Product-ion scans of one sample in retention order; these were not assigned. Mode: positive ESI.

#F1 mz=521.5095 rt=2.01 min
151.851 13
202.032 11
228.914 8
245.945 16
261.125 100
262.126 36
263.132 19
281.099 8
316.917 7
321.210 6
335.095 13
423.051 17
433.941 21
474.037 13

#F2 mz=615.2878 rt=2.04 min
181.092 17
195.113 11
206.110 12
210.096 13
222.121 11
238.130 14
240.141 17
247.111 84
248.112 12
264.953 11
369.172 11
466.219 11
529.241 21
615.284 100

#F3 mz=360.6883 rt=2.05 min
110.073 30
116.074 100
129.092 25
139.084 27
204.073 23
207.153 30
217.118 24
226.125 29
234.116 23
235.126 23
256.144 28
263.143 40
274.121 23
333.051 31

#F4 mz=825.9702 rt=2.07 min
245.894 8
263.896 7
266.883 5
323.268 7
331.979 6
418.086 5
428.922 9
431.944 5
452.976 6
584.892 5
693.953 6
695.865 7
823.040 6
825.967 100

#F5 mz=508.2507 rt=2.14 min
110.066 34
227.113 20
228.114 16
234.123 9
245.102 8
247.137 5
314.173 9
315.161 6
391.205 33
392.186 5
419.206 13
462.251 6
491.240 5
508.250 100

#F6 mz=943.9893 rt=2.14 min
209.112 10
371.036 8
499.490 8
541.241 6
560.899 6
565.956 4
607.914 5
657.963 6
799.228 4
844.003 6
902.025 11
912.644 9
941.967 10
944.000 100

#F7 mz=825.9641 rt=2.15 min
236.954 7
245.895 25
262.896 5
263.905 10
265.909 6
317.895 5
337.902 8
581.942 8
583.938 8
644.026 6
693.817 6
693.957 11
695.950 6
825.963 100

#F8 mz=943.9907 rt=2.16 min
395.103 7
433.956 15
513.218 7
550.124 4
565.966 5
583.885 4
621.114 6
657.928 6
671.509 5
789.991 5
868.388 5
901.989 13
940.974 5
943.991 100

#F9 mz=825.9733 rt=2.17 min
243.891 5
247.889 4
263.910 4
266.877 5
271.952 5
335.902 6
365.949 4
427.916 4
469.922 10
581.936 5
586.939 4
693.954 7
823.448 4
825.965 100

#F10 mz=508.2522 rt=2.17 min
209.106 9
227.113 22
253.118 11
281.008 6
303.138 6
304.146 4
342.988 13
345.129 5
354.058 4
392.078 2
420.211 10
465.213 10
508.249 100

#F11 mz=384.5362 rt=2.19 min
101.068 20
110.056 12
181.096 18
183.154 23
217.118 100
235.119 31
244.166 14
248.116 13
249.105 15
266.129 44
267.125 31
296.154 15
314.171 74
363.174 13

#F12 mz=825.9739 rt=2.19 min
150.981 9
244.879 10
245.890 9
247.903 9
259.947 8
310.379 8
335.914 8
337.895 14
397.072 9
581.946 11
585.257 9
669.075 10
693.949 23
825.977 100

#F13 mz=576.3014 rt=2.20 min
162.099 11
191.084 12
198.090 12
208.117 11
236.127 11
258.152 10
261.133 11
266.124 36
314.172 100
350.142 13
363.174 21
380.203 11
476.253 16
500.245 11

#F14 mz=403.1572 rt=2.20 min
84.083 14
96.084 17
115.089 10
146.091 15
147.081 19
244.130 12
287.145 10
294.969 13
295.963 9
320.072 10
375.990 14
403.160 100

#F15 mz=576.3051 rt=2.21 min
217.126 46
227.104 14
235.122 73
236.129 17
239.119 16
250.113 16
266.130 47
314.172 100
315.182 18
363.170 27
376.184 18
419.709 17
500.235 30
573.315 15

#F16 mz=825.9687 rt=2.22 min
229.916 11
238.085 8
247.933 10
263.904 17
275.926 8
447.922 8
469.919 17
470.910 14
470.936 11
561.933 11
581.933 22
822.029 8
823.036 12
825.969 100

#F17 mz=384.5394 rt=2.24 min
101.071 47
102.060 34
110.068 47
155.097 61
183.154 39
213.124 47
217.122 100
229.132 40
249.095 45
259.072 47
266.122 86
314.142 47
314.175 40
315.183 36

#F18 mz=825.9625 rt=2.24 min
175.993 10
228.909 12
247.892 9
263.897 23
335.902 13
337.907 18
357.878 13
451.950 10
471.929 10
525.939 11
581.943 18
583.957 11
790.979 11
825.965 100

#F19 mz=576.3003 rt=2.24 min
101.071 18
217.120 69
235.116 33
236.127 22
247.925 18
266.124 21
274.149 17
314.172 100
315.175 21
345.166 20
363.175 24
428.224 18
445.260 18
517.262 21

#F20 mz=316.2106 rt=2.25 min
115.037 16
116.126 5
123.108 23
181.094 27
222.121 16
296.190 10
311.911 21
316.212 100

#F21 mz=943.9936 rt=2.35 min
217.124 7
277.923 6
341.933 5
351.205 7
395.475 11
430.180 6
663.086 15
665.322 8
677.969 6
690.258 6
789.990 5
864.208 5
936.944 5
943.996 100

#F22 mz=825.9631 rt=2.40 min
245.891 8
321.942 9
344.183 8
357.911 6
373.912 6
445.965 7
581.897 6
581.943 15
582.947 8
583.921 8
693.941 9
822.036 8
822.401 7
825.965 100

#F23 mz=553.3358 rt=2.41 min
166.048 17
168.147 16
227.105 22
238.110 17
244.131 100
245.129 45
246.136 17
270.146 29
279.010 15
340.033 15
408.173 26
441.249 22
526.993 18
553.342 76

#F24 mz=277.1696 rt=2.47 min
115.087 51
130.050 44
151.041 81
156.082 43
169.134 100
179.078 34
183.146 69
203.085 31
211.133 56
226.114 32
227.105 83
233.126 36
244.127 67
245.131 31

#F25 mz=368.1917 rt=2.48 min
197.073 11
201.120 12
241.044 14
249.091 10
256.152 16
292.140 12
321.853 4
339.091 11
351.140 5
368.194 100

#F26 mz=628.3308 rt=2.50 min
186.127 28
187.073 26
197.129 27
235.124 34
236.124 26
243.101 22
243.125 37
284.130 54
285.131 23
415.215 100
416.249 29
418.915 27
549.270 21
628.333 59

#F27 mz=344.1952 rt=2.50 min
178.125 21
201.126 15
230.114 15
266.168 4
280.193 12
303.095 14
314.194 17
319.090 19
321.038 17
327.115 11
327.194 15
342.248 19
344.193 100

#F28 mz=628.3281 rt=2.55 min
161.970 21
186.120 26
187.066 12
214.115 15
243.126 12
284.130 13
400.198 22
415.222 100
421.294 19
499.230 14
509.403 16
514.228 19
527.253 12
565.218 12

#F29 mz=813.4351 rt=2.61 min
183.156 16
187.076 14
211.143 16
217.118 36
241.111 15
286.140 16
294.179 23
312.193 52
318.170 13
510.289 15
528.301 53
597.326 19
598.352 13
813.443 100

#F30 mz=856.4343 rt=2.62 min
215.137 47
243.132 65
277.072 54
284.132 100
285.125 71
300.144 70
317.155 40
369.215 52
379.227 44
496.282 46
643.330 74
644.016 93
644.317 48
644.352 44

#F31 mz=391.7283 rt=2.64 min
101.072 48
126.053 31
130.051 30
147.078 43
170.048 29
195.121 32
200.140 100
212.115 29
213.093 33
248.126 30
308.201 68
318.712 48
329.077 38
390.181 31

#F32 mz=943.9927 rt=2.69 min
343.160 9
368.456 9
424.478 7
457.066 6
480.513 8
502.220 7
534.240 8
537.278 9
591.889 6
615.310 6
718.340 6
903.031 7
925.293 9
943.990 100

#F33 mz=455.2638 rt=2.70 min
199.083 19
209.061 27
213.124 22
214.116 14
238.123 17
239.080 19
267.094 17
287.130 15
360.869 30
380.254 17
410.237 18
415.222 22
420.248 19
455.267 100

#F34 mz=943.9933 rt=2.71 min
235.105 9
266.153 8
286.100 7
321.076 8
342.921 9
365.161 8
464.222 8
480.976 10
481.031 8
542.064 7
546.740 8
561.647 7
940.967 8
943.980 100

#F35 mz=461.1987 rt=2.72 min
104.053 16
110.078 16
150.059 28
167.118 28
185.094 20
195.112 25
197.137 18
222.122 19
236.126 35
269.169 18
296.166 19
311.212 27
459.272 25
461.205 100

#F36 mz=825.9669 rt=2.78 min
173.950 9
240.132 8
243.905 7
247.921 9
265.896 7
266.889 9
387.909 7
483.468 7
500.964 7
581.942 9
611.225 7
693.955 12
754.605 7
825.967 100

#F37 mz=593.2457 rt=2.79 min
201.126 12
219.119 8
299.111 10
312.201 8
313.373 14
364.101 10
367.084 11
372.834 6
389.120 5
414.244 8
536.060 7
547.951 7
558.147 8
593.244 100

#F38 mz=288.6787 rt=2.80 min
86.096 4
110.072 16
116.071 100
117.075 13
223.153 14
251.152 40
252.155 6

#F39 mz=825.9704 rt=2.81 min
229.927 8
236.954 8
244.878 10
261.913 8
295.893 8
305.113 9
318.721 11
337.899 9
358.887 9
363.175 7
449.917 8
581.935 10
693.950 11
825.972 100

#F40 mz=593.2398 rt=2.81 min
228.163 5
235.146 6
245.124 8
294.128 9
299.115 6
319.096 5
364.160 5
417.187 13
426.208 6
494.056 4
505.167 4
545.205 7
555.296 4
593.238 100

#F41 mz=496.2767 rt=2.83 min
114.095 14
183.148 21
184.080 21
211.068 13
213.154 16
238.115 17
266.111 58
319.113 16
351.207 100
379.198 47
380.196 39
381.780 13
479.278 25
496.276 55

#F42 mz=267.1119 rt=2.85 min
97.100 100
222.002 30
235.082 49

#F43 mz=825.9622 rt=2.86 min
243.888 15
243.911 10
247.942 11
250.928 15
268.157 14
272.947 8
365.233 9
419.929 8
488.922 9
563.962 11
574.265 10
693.187 8
693.895 8
825.963 100

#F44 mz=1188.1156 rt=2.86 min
175.035 9
267.112 100
355.145 7
485.079 6
530.099 5
626.157 6
845.143 8
876.468 7
922.948 7
935.801 6
943.992 77
944.890 8
944.998 15
1012.914 5

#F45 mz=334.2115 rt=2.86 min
120.083 19
124.074 47
164.108 33
167.080 16
181.032 19
195.071 16
197.135 18
201.121 100
209.131 26
212.103 22
213.105 17
229.124 20
229.156 18
280.170 15

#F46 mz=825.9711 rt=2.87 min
181.028 9
279.968 7
288.867 7
337.227 6
337.899 7
419.238 6
467.918 8
560.945 9
584.894 7
598.006 7
693.945 10
694.948 8
728.286 6
825.970 100

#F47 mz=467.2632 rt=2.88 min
156.990 12
198.087 10
223.049 7
232.952 12
244.125 17
262.194 8
266.160 11
343.187 10
365.266 9
382.165 10
383.155 8
405.214 10
465.205 9
467.264 100

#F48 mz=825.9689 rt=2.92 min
169.127 8
231.078 8
245.896 6
266.868 6
313.917 8
337.884 9
404.823 6
468.933 6
469.912 7
471.912 7
693.935 9
711.944 6
819.236 7
825.965 100

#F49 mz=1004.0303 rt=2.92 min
159.106 13
173.083 14
182.047 12
185.112 9
329.191 9
390.186 10
397.199 8
411.485 20
559.314 13
820.759 16
913.418 8
943.884 17
943.995 100
945.005 22

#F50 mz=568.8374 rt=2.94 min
129.102 4
213.089 5
226.120 12
230.114 100
231.115 10
329.187 5
339.203 6
468.246 9

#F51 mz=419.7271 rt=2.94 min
133.064 10
139.129 9
155.081 10
183.145 15
213.088 11
217.143 16
230.115 100
231.115 17
245.135 14
337.226 12
342.187 8
365.215 18
366.223 9
399.204 10

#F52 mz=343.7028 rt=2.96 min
112.087 10
127.086 6
155.102 6
169.108 14
183.141 6
186.129 11
197.109 24
214.124 19
224.140 6
229.126 6
229.155 100
231.166 11
235.091 8
327.169 7

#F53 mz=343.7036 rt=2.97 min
101.057 6
112.087 15
169.108 16
183.153 5
186.141 5
197.115 6
214.129 18
215.129 7
229.156 100
230.155 14
235.106 5
271.154 7
310.199 8
311.194 10

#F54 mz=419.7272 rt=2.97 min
155.082 6
183.151 10
213.089 10
217.134 13
230.113 100
231.112 6
245.127 15
252.134 8
337.225 12
365.218 15
366.220 8
399.202 4

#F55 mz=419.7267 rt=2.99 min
155.086 5
183.150 6
213.085 12
217.136 8
230.115 100
231.119 15
252.137 8
337.222 15
365.216 19

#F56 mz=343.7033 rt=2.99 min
112.087 13
163.075 14
169.111 37
186.137 12
201.144 16
214.127 13
215.092 12
217.130 17
227.182 17
229.152 100
230.158 27
278.152 17
311.203 16
329.005 13

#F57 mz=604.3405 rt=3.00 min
173.130 13
198.123 8
226.116 26
231.101 13
248.125 26
298.191 9
312.168 11
340.163 39
362.213 12
453.248 23
454.231 14
523.261 8
555.310 100
556.312 23

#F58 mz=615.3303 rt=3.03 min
170.040 24
173.128 100
201.125 27
212.145 34
244.129 66
245.189 28
248.122 60
249.097 42
276.117 27
340.155 43
341.172 98
363.135 24
461.304 25
577.300 49

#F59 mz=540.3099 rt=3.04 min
167.120 6
183.146 9
200.140 43
201.144 10
215.139 100
216.139 18
228.135 49
229.143 8
308.197 9
316.192 19
368.199 6
409.240 9
426.751 9
536.327 7

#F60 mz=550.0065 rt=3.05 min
155.115 29
183.124 40
200.141 100
215.151 29
222.118 31
228.132 57
229.139 40
234.035 33
316.176 39
323.126 28
326.217 31
437.734 52
466.245 28
493.280 28

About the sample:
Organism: Staphylococcus aureus
Instrument: maXis
Preparation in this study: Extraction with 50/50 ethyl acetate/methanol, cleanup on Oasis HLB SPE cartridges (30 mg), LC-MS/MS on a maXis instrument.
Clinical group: atopic dermatitis
Extract: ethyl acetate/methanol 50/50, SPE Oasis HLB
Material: bacterial isolate extract
Title: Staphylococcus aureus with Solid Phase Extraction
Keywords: metabolomics, LC-MS
MassIVE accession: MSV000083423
